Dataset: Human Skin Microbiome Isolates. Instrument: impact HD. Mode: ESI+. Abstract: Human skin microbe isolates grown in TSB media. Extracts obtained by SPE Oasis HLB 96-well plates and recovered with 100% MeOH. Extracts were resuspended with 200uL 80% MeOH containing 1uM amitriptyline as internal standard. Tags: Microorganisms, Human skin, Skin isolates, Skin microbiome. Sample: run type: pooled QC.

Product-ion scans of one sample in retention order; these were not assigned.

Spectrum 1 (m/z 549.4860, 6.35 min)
MZ = 549.4841; y = 100 | MZ = 81.0323; y = 39 | MZ = 121.0714; y = 27 | MZ = 109.0700; y = 26 | MZ = 95.0511; y = 25 | MZ = 239.2194; y = 22 | MZ = 135.0912; y = 18 | MZ = 237.2012; y = 17 | MZ = 298.3365; y = 15 | MZ = 122.0744; y = 14 | MZ = 111.0855; y = 14 | MZ = 149.1066; y = 14 | MZ = 137.1057; y = 13 | MZ = 97.0646; y = 12

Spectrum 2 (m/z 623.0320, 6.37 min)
MZ = 540.0038; y = 100 | MZ = 623.0317; y = 90 | MZ = 477.9860; y = 37 | MZ = 558.0157; y = 34 | MZ = 393.9641; y = 25 | MZ = 475.9906; y = 22 | MZ = 455.9828; y = 20 | MZ = 413.9702; y = 16 | MZ = 415.9650; y = 14 | MZ = 331.9424; y = 13 | MZ = 351.9509; y = 10 | MZ = 541.0067; y = 9 | MZ = 289.9303; y = 9 | MZ = 457.9789; y = 6

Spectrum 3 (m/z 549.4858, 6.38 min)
MZ = 549.4838; y = 100 | MZ = 83.0492; y = 24 | MZ = 81.0333; y = 22 | MZ = 109.0683; y = 20 | MZ = 95.0522; y = 20 | MZ = 135.0901; y = 18 | MZ = 137.1058; y = 18 | MZ = 123.0888; y = 17 | MZ = 239.2275; y = 16 | MZ = 85.0650; y = 16 | MZ = 493.9980; y = 16 | MZ = 67.0153; y = 13 | MZ = 107.0529; y = 13 | MZ = 219.1927; y = 12

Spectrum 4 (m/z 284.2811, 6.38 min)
MZ = 284.2807; y = 100 | MZ = 88.0410; y = 13 | MZ = 102.0575; y = 6 | MZ = 83.0494; y = 5 | MZ = 116.0770; y = 3 | MZ = 282.2053; y = 2 | MZ = 240.2549; y = 2

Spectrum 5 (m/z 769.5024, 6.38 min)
MZ = 194.9819; y = 100 | MZ = 769.5015; y = 14 | MZ = 575.5005; y = 11 | MZ = 597.4843; y = 7 | MZ = 576.5050; y = 7 | MZ = 198.9529; y = 6 | MZ = 766.4730; y = 6

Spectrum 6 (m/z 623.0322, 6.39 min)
MZ = 540.0038; y = 100 | MZ = 623.0313; y = 95 | MZ = 477.9852; y = 43 | MZ = 558.0151; y = 35 | MZ = 393.9628; y = 25 | MZ = 475.9890; y = 23 | MZ = 455.9830; y = 21 | MZ = 413.9709; y = 16 | MZ = 415.9660; y = 16 | MZ = 331.9442; y = 13 | MZ = 541.0062; y = 11 | MZ = 351.9514; y = 10 | MZ = 457.9776; y = 7 | MZ = 289.9301; y = 7

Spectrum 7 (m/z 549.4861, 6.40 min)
MZ = 549.4875; y = 100 | MZ = 149.1051; y = 22 | MZ = 123.0867; y = 22 | MZ = 298.3339; y = 19 | MZ = 219.1886; y = 18 | MZ = 237.2043; y = 18 | MZ = 239.2186; y = 18 | MZ = 121.0709; y = 17 | MZ = 95.0531; y = 14 | MZ = 85.0658; y = 12 | MZ = 81.0354; y = 12 | MZ = 93.0360; y = 11 | MZ = 96.0534; y = 11 | MZ = 135.0882; y = 11

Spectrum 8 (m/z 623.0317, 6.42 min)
MZ = 540.0034; y = 100 | MZ = 623.0311; y = 86 | MZ = 477.9850; y = 38 | MZ = 558.0151; y = 30 | MZ = 475.9893; y = 23 | MZ = 455.9819; y = 22 | MZ = 393.9620; y = 22 | MZ = 413.9708; y = 16 | MZ = 415.9663; y = 15 | MZ = 331.9429; y = 13 | MZ = 541.0059; y = 10 | MZ = 351.9503; y = 8 | MZ = 289.9299; y = 7 | MZ = 457.9774; y = 6

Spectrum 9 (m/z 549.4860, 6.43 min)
MZ = 549.4854; y = 100 | MZ = 237.2036; y = 21 | MZ = 95.0507; y = 18 | MZ = 137.1056; y = 17 | MZ = 135.0886; y = 16 | MZ = 83.0488; y = 14 | MZ = 298.3339; y = 13 | MZ = 109.0688; y = 13 | MZ = 107.0541; y = 13 | MZ = 493.9974; y = 12 | MZ = 239.2166; y = 11 | MZ = 136.0926; y = 11 | MZ = 81.0337; y = 9 | MZ = 79.0183; y = 9

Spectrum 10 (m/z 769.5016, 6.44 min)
MZ = 194.9819; y = 100 | MZ = 575.5018; y = 14 | MZ = 769.5004; y = 13 | MZ = 597.4866; y = 6 | MZ = 766.4722; y = 6 | MZ = 576.5068; y = 6 | MZ = 767.4809; y = 4

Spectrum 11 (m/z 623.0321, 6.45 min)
MZ = 540.0040; y = 100 | MZ = 623.0319; y = 94 | MZ = 477.9846; y = 40 | MZ = 558.0137; y = 33 | MZ = 393.9639; y = 26 | MZ = 475.9899; y = 24 | MZ = 455.9826; y = 21 | MZ = 415.9655; y = 15 | MZ = 413.9703; y = 14 | MZ = 331.9427; y = 12 | MZ = 541.0067; y = 10 | MZ = 351.9502; y = 9 | MZ = 289.9286; y = 8 | MZ = 457.9785; y = 7

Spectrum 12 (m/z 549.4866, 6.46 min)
MZ = 549.4853; y = 100 | MZ = 95.0520; y = 34 | MZ = 123.0877; y = 23 | MZ = 298.3320; y = 19 | MZ = 149.1056; y = 17 | MZ = 121.0711; y = 16 | MZ = 135.0880; y = 14 | MZ = 239.2180; y = 13 | MZ = 93.0370; y = 13 | MZ = 67.0153; y = 12 | MZ = 219.1892; y = 11 | MZ = 107.0564; y = 10 | MZ = 237.2074; y = 10

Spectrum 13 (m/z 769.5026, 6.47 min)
MZ = 194.9820; y = 100 | MZ = 769.5005; y = 18 | MZ = 575.5026; y = 13 | MZ = 576.5061; y = 7 | MZ = 766.4713; y = 6 | MZ = 198.9538; y = 5 | MZ = 597.4828; y = 5

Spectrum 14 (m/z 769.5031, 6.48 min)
MZ = 194.9819; y = 100 | MZ = 769.5046; y = 16 | MZ = 575.5044; y = 15 | MZ = 597.4858; y = 7 | MZ = 766.4766; y = 5 | MZ = 576.5018; y = 5 | MZ = 195.9864; y = 4

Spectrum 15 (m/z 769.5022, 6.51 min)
MZ = 194.9817; y = 100 | MZ = 769.5029; y = 16 | MZ = 575.5035; y = 13 | MZ = 576.5113; y = 8 | MZ = 597.4845; y = 6 | MZ = 766.4727; y = 5 | MZ = 598.4929; y = 4

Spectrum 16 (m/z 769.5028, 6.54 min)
MZ = 194.9818; y = 100 | MZ = 575.5021; y = 12 | MZ = 769.5028; y = 12 | MZ = 576.5057; y = 8 | MZ = 597.4834; y = 6 | MZ = 195.9851; y = 4

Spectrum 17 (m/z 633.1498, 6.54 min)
MZ = 633.1500; y = 100 | MZ = 357.0605; y = 23 | MZ = 355.0596; y = 14 | MZ = 356.0617; y = 12 | MZ = 223.0464; y = 11 | MZ = 286.9922; y = 10 | MZ = 299.0531; y = 10 | MZ = 301.0469; y = 9 | MZ = 224.0442; y = 7 | MZ = 361.0199; y = 7 | MZ = 284.9931; y = 7 | MZ = 300.0485; y = 6 | MZ = 358.0578; y = 6 | MZ = 285.9969; y = 5

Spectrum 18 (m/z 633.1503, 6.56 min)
MZ = 633.1506; y = 100 | MZ = 357.0591; y = 23 | MZ = 356.0618; y = 13 | MZ = 223.0448; y = 12 | MZ = 355.0604; y = 12 | MZ = 301.0455; y = 9 | MZ = 299.0506; y = 9 | MZ = 284.9954; y = 7 | MZ = 358.0606; y = 7 | MZ = 286.9949; y = 7 | MZ = 225.0340; y = 6 | MZ = 300.0497; y = 6 | MZ = 361.0167; y = 5 | MZ = 285.9972; y = 5

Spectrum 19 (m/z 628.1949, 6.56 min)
MZ = 355.0602; y = 100 | MZ = 299.0495; y = 51 | MZ = 223.0447; y = 47 | MZ = 284.9958; y = 45 | MZ = 356.0609; y = 40 | MZ = 225.0247; y = 28 | MZ = 359.0182; y = 26 | MZ = 357.0589; y = 19 | MZ = 371.0930; y = 16 | MZ = 300.0490; y = 13 | MZ = 281.0361; y = 12 | MZ = 285.9951; y = 12 | MZ = 266.9850; y = 11 | MZ = 224.0463; y = 11

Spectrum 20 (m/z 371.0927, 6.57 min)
MZ = 284.9965; y = 100 | MZ = 266.9828; y = 41 | MZ = 299.0493; y = 39 | MZ = 285.9963; y = 26 | MZ = 268.9648; y = 24 | MZ = 73.0080; y = 24 | MZ = 286.9914; y = 16 | MZ = 281.0382; y = 12 | MZ = 283.0167; y = 11 | MZ = 149.0188; y = 10 | MZ = 355.0575; y = 9 | MZ = 368.4147; y = 9 | MZ = 225.0242; y = 8 | MZ = 267.9800; y = 8

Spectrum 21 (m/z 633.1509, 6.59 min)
MZ = 633.1499; y = 100 | MZ = 357.0577; y = 27 | MZ = 355.0607; y = 16 | MZ = 223.0457; y = 14 | MZ = 356.0612; y = 14 | MZ = 299.0494; y = 12 | MZ = 301.0479; y = 12 | MZ = 284.9967; y = 11 | MZ = 225.0272; y = 11 | MZ = 286.9942; y = 9 | MZ = 358.0584; y = 9 | MZ = 361.0176; y = 8 | MZ = 300.0499; y = 8 | MZ = 227.0224; y = 8

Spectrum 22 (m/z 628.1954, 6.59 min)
MZ = 355.0599; y = 100 | MZ = 223.0452; y = 63 | MZ = 299.0488; y = 55 | MZ = 284.9961; y = 45 | MZ = 356.0615; y = 43 | MZ = 225.0245; y = 34 | MZ = 359.0189; y = 27 | MZ = 357.0587; y = 22 | MZ = 300.0489; y = 20 | MZ = 371.0928; y = 16 | MZ = 281.0367; y = 16 | MZ = 285.9982; y = 14 | MZ = 224.0464; y = 11 | MZ = 360.0198; y = 11

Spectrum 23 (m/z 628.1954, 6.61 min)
MZ = 355.0606; y = 100 | MZ = 299.0497; y = 60 | MZ = 284.9966; y = 56 | MZ = 223.0452; y = 51 | MZ = 356.0599; y = 40 | MZ = 225.0251; y = 35 | MZ = 359.0187; y = 25 | MZ = 300.0497; y = 23 | MZ = 357.0586; y = 19 | MZ = 73.0091; y = 17 | MZ = 266.9845; y = 16 | MZ = 281.0381; y = 15 | MZ = 285.9963; y = 14 | MZ = 371.0913; y = 13

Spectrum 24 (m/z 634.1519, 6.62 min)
MZ = 634.1503; y = 100 | MZ = 357.0559; y = 27 | MZ = 301.0462; y = 13 | MZ = 225.0279; y = 12 | MZ = 358.0603; y = 11 | MZ = 356.0609; y = 10 | MZ = 302.0527; y = 9 | MZ = 227.0232; y = 8 | MZ = 286.9915; y = 8 | MZ = 355.0651; y = 7 | MZ = 167.0311; y = 7 | MZ = 361.0143; y = 7 | MZ = 223.0420; y = 6 | MZ = 226.0284; y = 6

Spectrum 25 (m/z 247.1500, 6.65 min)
MZ = 124.0577; y = 100 | MZ = 148.0606; y = 26 | MZ = 120.0517; y = 14 | MZ = 154.0490; y = 13 | MZ = 165.0900; y = 10 | MZ = 125.0602; y = 9 | MZ = 98.0265; y = 8 | MZ = 107.0287; y = 8

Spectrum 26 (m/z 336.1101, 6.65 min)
MZ = 336.1101; y = 100 | MZ = 256.2476; y = 41 | MZ = 308.0754; y = 12 | MZ = 257.2592; y = 7 | MZ = 134.0683; y = 6 | MZ = 97.0337; y = 5

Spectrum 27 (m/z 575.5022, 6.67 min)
MZ = 575.5005; y = 100 | MZ = 95.0512; y = 25 | MZ = 109.0685; y = 24 | MZ = 137.1038; y = 21 | MZ = 237.2035; y = 19 | MZ = 135.0905; y = 17 | MZ = 97.0677; y = 17 | MZ = 83.0497; y = 16 | MZ = 121.0734; y = 13 | MZ = 93.0352; y = 13 | MZ = 163.1247; y = 12 | MZ = 149.1099; y = 12 | MZ = 265.2365; y = 11 | MZ = 81.0345; y = 10

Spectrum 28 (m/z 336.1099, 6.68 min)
MZ = 336.1107; y = 100 | MZ = 256.2483; y = 46 | MZ = 134.0719; y = 11 | MZ = 257.2523; y = 5

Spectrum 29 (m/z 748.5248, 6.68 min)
MZ = 575.5020; y = 100 | MZ = 576.5048; y = 33 | MZ = 194.9819; y = 17 | MZ = 265.2384; y = 8 | MZ = 237.2039; y = 8 | MZ = 311.2471; y = 8 | MZ = 577.5088; y = 7 | MZ = 135.0892; y = 5 | MZ = 339.2796; y = 5 | MZ = 149.1069; y = 4 | MZ = 109.0703; y = 4

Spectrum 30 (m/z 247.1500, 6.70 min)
MZ = 124.0572; y = 100 | MZ = 148.0615; y = 25 | MZ = 120.0515; y = 18 | MZ = 154.0482; y = 13 | MZ = 165.0900; y = 8 | MZ = 107.0290; y = 7 | MZ = 125.0607; y = 4 | MZ = 98.0257; y = 4
